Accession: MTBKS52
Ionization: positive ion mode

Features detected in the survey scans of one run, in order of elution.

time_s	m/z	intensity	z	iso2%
698	338.287	2.8e1	-	-
698	598.300	2.0e1	-	-
698	529.258	2.1e1	-	-
698	113.017	1.8e1	-	-
698	650.206	1.2e1	-	-
698	282.097	1.1e1	-	-
699	538.301	5.3e1	-	-
699	143.960	2.6e1	-	-
699	559.173	2.1e1	-	-
699	508.273	1.9e1	-	-
699	490.245	1.3e1	-	-
700	561.185	1.7e1	-	-
700	128.951	2.3e1	-	-
700	619.267	1.9e1	-	-
700	650.220	1.6e1	-	-
700	102.093	1.3e1	-	-
701	184.992	2.3e1	-	-
702	186.957	2.3e1	-	-
702	651.213	1.9e1	-	-
703	143.964	3.2e1	-	-
703	130.967	1.6e1	-	-
704	598.324	2.1e1	-	-
704	581.277	1.1e1	-	-
706	580.289	3.0e1	-	-
706	128.955	2.3e1	-	-
706	201.014	1.4e1	-	-
707	280.241	3.5e1	-	-
707	478.294	2.4e1	-	-
707	243.884	1.4e1	-	-
707	241.886	2.6e1	-	-
708	113.965	5.5e1	-	-
708	650.226	1.2e1	-	-
709	110.019	4.2e1	-	-
709	497.341	2.9e1	-	-
709	201.007	1.3e1	-	-
709	115.968	2.4e1	-	-
710	523.279	3.0e1	-	-
711	111.521	3.3e1	-	-
712	184.987	3.0e1	-	-
712	434.245	1.8e1	-	-
712	489.269	5.1e1	-	-
712	497.335	3.1e1	-	-
713	598.314	1.8e1	-	-
713	336.262	4.1e1	-	-
713	507.275	3.3e1	-	-
713	117.962	1.6e1	-	-
715	158.960	4.1e1	-	-
715	660.498	1.1e1	-	-
716	113.968	3.9e1	-	-
716	100.013	1.7e1	-	-
716	489.149	1.4e1	-	-
716	465.258	1.3e1	-	-
716	490.264	2.5e1	-	-
716	555.414	1.5e1	-	-
716	380.348	1.2e1	-	-
717	511.385	2.7e1	-	-
717	112.519	1.6e1	-	-
718	115.962	2.5e1	-	-
718	586.458	2.3e1	-	-
718	165.990	1.4e1	-	-
718	503.365	1.6e1	-	-
719	498.402	5.6e1	-	-
719	616.473	2.2e1	-	-
719	128.955	2.1e1	-	-
719	556.420	1.1e1	-	-
719	143.964	2.7e1	-	-
720	572.437	5.4e1	1	-
720	485.389	5.4e1	-	-
720	139.989	4.3e1	-	-
720	349.294	2.0e1	-	-
720	468.384	6.2e1	1	-
720	402.294	5.9e1	-	-
720	512.406	3.6e1	1	-
720	140.998	2.3e1	-	-
720	577.399	1.6e1	-	-
720	137.968	1.3e1	-	-
721	158.964	3.3e1	-	-
721	223.991	1.4e1	-	-
721	534.362	1.2e1	-	-
721	112.957	1.1e1	-	-
721	469.400	2.2e1	-	-
721	155.003	1.7e1	-	-
721	145.958	1.3e1	-	-
721	138.973	1.2e1	-	-
722	352.310	4.8e1	-	-
722	529.412	3.1e1	-	-
723	337.282	3.4e1	-	-
723	261.222	2.4e1	-	-
723	350.298	2.0e1	-	-
723	158.003	1.4e1	-	-
723	322.296	3.9e1	-	-
723	115.968	2.3e1	-	-
724	467.365	4.5e1	-	-
724	113.965	4.3e1	-	-
724	471.241	2.0e1	-	-
724	165.987	1.4e1	-	-
724	371.288	3.5e1	-	-
725	243.884	1.2e1	-	-
725	223.987	1.2e1	-	-
725	111.981	1.1e1	-	-
725	446.317	3.8e1	-	-
725	367.333	2.9e1	-	-
726	112.516	2.4e1	-	-
726	182.974	3.7e1	-	-
726	393.317	3.3e1	-	-
726	327.253	2.2e1	-	-
726	128.952	1.7e1	-	-
727	140.998	2.0e1	-	-
727	156.988	1.1e1	-	-
727	459.334	3.3e1	-	-
728	394.351	4.3e1	-	-
728	595.260	2.1e1	-	-
728	436.284	3.5e1	-	-
728	393.326	3.3e1	-	-
729	277.183	5.4e1	-	-
729	350.321	2.4e1	-	-
729	438.386	2.0e1	-	-
729	262.149	2.0e1	-	-
729	296.144	2.0e1	-	-
729	434.244	1.1e1	-	-
729	158.964	3.6e1	-	-
729	518.322	3.1e1	-	-
729	305.269	2.5e1	-	-
730	349.297	5.2e1	-	-
730	371.285	4.1e1	-	-
730	327.261	1.9e1	-	-
730	480.311	4.8e1	-	-
731	128.955	2.0e1	-	-
731	596.264	1.5e1	-	-
731	296.151	1.4e1	-	-
732	579.294	5.3e1	-	-
732	240.102	1.9e1	-	-
732	276.640	1.8e1	-	-
732	115.962	1.7e1	-	-
732	154.965	1.4e1	-	-
732	314.032	1.4e1	-	-
732	243.897	1.3e1	-	-
732	598.277	1.7e1	-	-
733	537.327	1.5e1	-	-
733	277.632	1.1e1	-	-
733	394.355	3.3e1	-	-
733	295.233	2.2e1	-	-
733	130.967	2.0e1	-	-
734	277.216	4.4e1	-	-
734	184.988	4.1e1	-	-
734	113.970	3.5e1	-	-
734	597.300	2.8e1	-	-
734	380.339	2.5e1	-	-
734	449.293	1.8e1	-	-
734	100.011	1.5e1	-	-
734	366.315	1.1e1	-	-
735	580.297	1.6e1	-	-
735	458.356	1.6e1	-	-
735	101.071	1.7e1	-	-
735	154.963	1.7e1	-	-
738	241.882	2.7e1	-	-
738	137.967	1.1e1	-	-
738	139.992	4.6e1	-	-
738	184.986	3.6e1	-	-
738	185.993	1.2e1	-	-
738	468.305	1.2e1	-	-
740	335.263	5.1e1	-	-
740	100.014	1.5e1	-	-
741	327.255	1.1e1	-	-
741	241.888	2.1e1	-	-
742	158.007	1.6e1	-	-
742	130.005	1.3e1	-	-
742	117.963	1.2e1	-	-
744	111.518	3.1e1	-	-
745	600.461	1.4e1	-	-
745	143.963	3.9e1	-	-
745	145.962	2.2e1	-	-
745	201.006	1.4e1	-	-
745	165.992	1.4e1	-	-
746	336.267	1.7e1	-	-
746	158.960	3.3e1	-	-
747	340.363	1.8e1	-	-
747	140.957	1.1e1	-	-
748	130.972	1.2e1	-	-
748	139.990	5.8e1	-	-
749	186.971	2.8e1	-	-
750	112.516	1.9e1	-	-
750	101.071	1.7e1	-	-
750	556.444	3.3e1	-	-
751	130.968	1.2e1	-	-
751	141.960	6.2e1	-	-
752	517.366	2.7e1	-	-
752	125.972	1.4e1	-	-
753	117.961	1.2e1	-	-
753	111.518	3.4e1	-	-
753	223.988	1.4e1	-	-
753	245.885	1.2e1	-	-
754	241.888	2.3e1	-	-
754	561.409	1.1e1	-	-
755	512.416	5.8e1	1	-
755	335.264	4.3e1	-	-
755	184.987	3.8e1	-	-
756	149.026	5.3e1	-	-
756	452.408	1.6e1	-	-
757	451.369	2.2e1	-	-
758	113.016	2.7e1	-	-
758	524.301	1.6e1	-	-
758	526.434	1.1e1	-	-
758	243.890	1.9e1	-	-
759	340.362	2.5e1	-	-
759	113.966	4.4e1	-	-
759	117.964	1.5e1	-	-
760	115.967	3.2e1	-	-
760	165.983	1.7e1	-	-
760	128.951	1.6e1	-	-
760	101.072	1.4e1	-	-
760	100.015	1.3e1	-	-
760	473.344	4.7e1	-	-
760	143.962	4.5e1	-	-
760	451.359	2.7e1	-	-
760	556.449	1.8e1	-	-
761	468.393	5.8e1	-	-
761	145.955	2.2e1	-	-
761	482.403	1.2e1	-	-
762	113.015	2.2e1	-	-
762	469.404	1.8e1	-	-
762	335.258	1.7e1	-	-
762	546.316	2.8e1	-	-
763	101.507	1.2e1	-	-
763	182.972	4.0e1	-	-
763	154.973	2.6e1	-	-
764	474.346	1.9e1	-	-
764	140.957	1.5e1	-	-
764	154.995	1.2e1	-	-
764	154.968	1.5e1	-	-
765	139.991	5.4e1	-	-
765	451.363	2.5e1	-	-
765	100.013	1.9e1	-	-
765	468.393	4.6e1	-	-
765	110.019	3.5e1	-	-
765	112.520	2.5e1	-	-
765	452.400	2.5e1	-	-
765	144.985	1.3e1	-	-
766	512.421	3.0e1	-	-
766	113.020	2.0e1	-	-
767	140.994	2.8e1	-	-
767	143.961	4.6e1	-	-
767	186.973	3.3e1	-	-
767	145.954	2.6e1	-	-
767	165.996	1.4e1	-	-
768	517.384	1.3e1	-	-
768	385.297	2.8e1	-	-
769	408.365	3.7e1	-	-
770	335.263	2.5e1	-	-
770	184.990	5.1e1	-	-
771	340.358	3.8e1	1	-
771	473.338	3.2e1	-	-
772	112.517	2.5e1	-	-
772	468.395	2.6e1	-	-
772	510.299	1.5e1	-	-
772	604.215	1.2e1	-	-
773	182.974	4.4e1	-	-
773	115.963	2.4e1	-	-
773	509.286	5.9e1	-	-
774	385.295	5.2e1	-	-
774	128.955	1.6e1	-	-
775	139.987	4.4e1	-	-
775	158.967	2.7e1	-	-
775	563.205	1.9e1	-	-
776	429.319	3.0e1	-	-
777	614.474	1.1e1	-	-
777	340.363	2.9e1	-	-
777	243.885	2.2e1	-	-
777	364.343	1.8e1	-	-
778	140.997	3.1e1	-	-
778	334.316	1.7e1	-	-
778	228.232	1.4e1	-	-
778	491.276	3.7e1	-	-
779	113.966	4.0e1	-	-
779	350.346	1.4e1	-	-
779	117.964	1.4e1	-	-
779	926.438	1.2e1	-	-
780	335.264	4.2e1	-	-
780	165.990	2.0e1	-	-
780	614.490	1.9e1	-	-
780	465.224	5.2e1	2	-
780	184.991	4.4e1	-	-
780	890.550	4.3e1	-	-
780	659.373	3.3e1	-	-
780	101.010	1.3e1	-	-
780	467.226	1.1e1	-	-
780	575.402	1.1e1	-	-
781	873.517	6.4e1	1	-
781	711.468	6.4e1	1	-
781	141.960	5.8e1	-	-
781	895.509	3.4e1	-	-
781	408.368	1.5e1	-	-
781	101.511	1.3e1	-	-
781	549.419	4.1e1	-	-
781	271.089	1.7e1	-	-
782	110.019	3.2e1	-	-
782	570.448	2.2e1	-	-
782	693.468	1.4e1	-	-
782	565.217	2.6e1	-	-
783	468.392	1.3e1	-	-
784	531.265	2.2e1	1	-
784	335.267	1.8e1	-	-
785	491.275	3.2e1	-	-
785	115.969	2.2e1	-	-
785	142.991	1.6e1	-	-
785	693.445	1.5e1	-	-
785	245.890	1.2e1	-	-
786	115.966	3.8e1	-	-
786	465.722	2.8e1	-	-
786	532.403	2.8e1	1	-
786	891.541	2.3e1	-	-
786	565.205	1.9e1	-	-
786	711.481	5.2e1	-	-
786	549.414	3.5e1	-	-
786	473.278	2.1e1	-	-
786	545.380	2.1e1	-	-
786	464.221	1.5e1	-	-
787	139.992	5.3e1	-	-
787	570.465	2.1e1	-	-
787	874.530	2.0e1	-	-
788	113.968	2.8e1	-	-
788	466.224	2.4e1	-	-
788	550.426	2.2e1	-	-
788	363.310	1.3e1	-	-
788	101.507	1.2e1	-	-
788	353.270	3.2e1	-	-
788	565.217	2.0e1	-	-
789	100.013	2.0e1	-	-
789	245.227	1.6e1	-	-
791	493.165	2.3e1	-	-
791	223.988	2.1e1	-	-
792	128.961	1.1e1	-	-
792	531.384	2.2e1	-	-
793	436.265	2.4e1	-	-
793	339.285	2.3e1	-	-
793	245.887	1.6e1	-	-
793	154.964	1.6e1	-	-
793	117.963	1.3e1	-	-
793	125.968	1.1e1	-	-
794	113.964	3.1e1	-	-
794	591.103	1.8e1	-	-
794	870.492	1.2e1	-	-
795	113.017	3.2e1	-	-
795	158.968	2.6e1	-	-
796	165.990	1.3e1	-	-
796	458.248	1.4e1	-	-
797	488.159	1.7e1	-	-
797	139.991	6.4e1	-	-
797	111.521	5.2e1	-	-
798	869.501	3.5e1	-	-
798	418.245	3.3e1	-	-
798	184.989	5.5e1	-	-
798	182.964	2.9e1	-	-
798	490.163	1.1e1	-	-
799	141.964	4.1e1	-	-
799	489.172	2.6e1	-	-
799	112.518	3.1e1	-	-
799	101.011	1.4e1	-	-
800	145.956	2.7e1	-	-
800	140.996	3.4e1	-	-
800	241.888	1.7e1	-	-
800	154.969	1.3e1	-	-
801	115.965	2.6e1	-	-
801	141.960	4.6e1	-	-
801	243.890	3.4e1	-	-
801	457.241	2.9e1	-	-
802	353.272	2.3e1	-	-
803	143.962	5.7e1	-	-
804	140.997	3.7e1	-	-
804	113.968	2.2e1	-	-
804	101.508	1.7e1	-	-
805	487.354	1.9e1	-	-
805	101.070	1.6e1	-	-
806	245.887	1.5e1	-	-
806	493.175	1.2e1	-	-
806	491.289	2.1e1	-	-
807	484.278	3.2e1	-	-
807	223.989	1.8e1	-	-
807	263.245	1.6e1	-	-
807	111.120	1.4e1	-	-
808	158.967	2.0e1	-	-
808	338.277	3.1e1	-	-
808	142.991	1.9e1	-	-
808	511.733	1.3e1	-	-
809	509.281	2.7e1	-	-
809	443.335	2.2e1	-	-
810	243.889	2.8e1	-	-
810	270.598	2.5e1	-	-
810	713.209	1.8e1	-	-
810	473.263	2.2e1	-	-
810	514.312	1.6e1	-	-
810	128.953	1.3e1	-	-
811	918.525	2.0e1	-	-
811	101.071	1.8e1	-	-
811	529.399	1.5e1	-	-
811	113.962	1.5e1	-	-
811	513.215	1.2e1	-	-
812	141.960	3.7e1	-	-
812	165.991	1.5e1	-	-
812	917.513	3.7e1	-	-
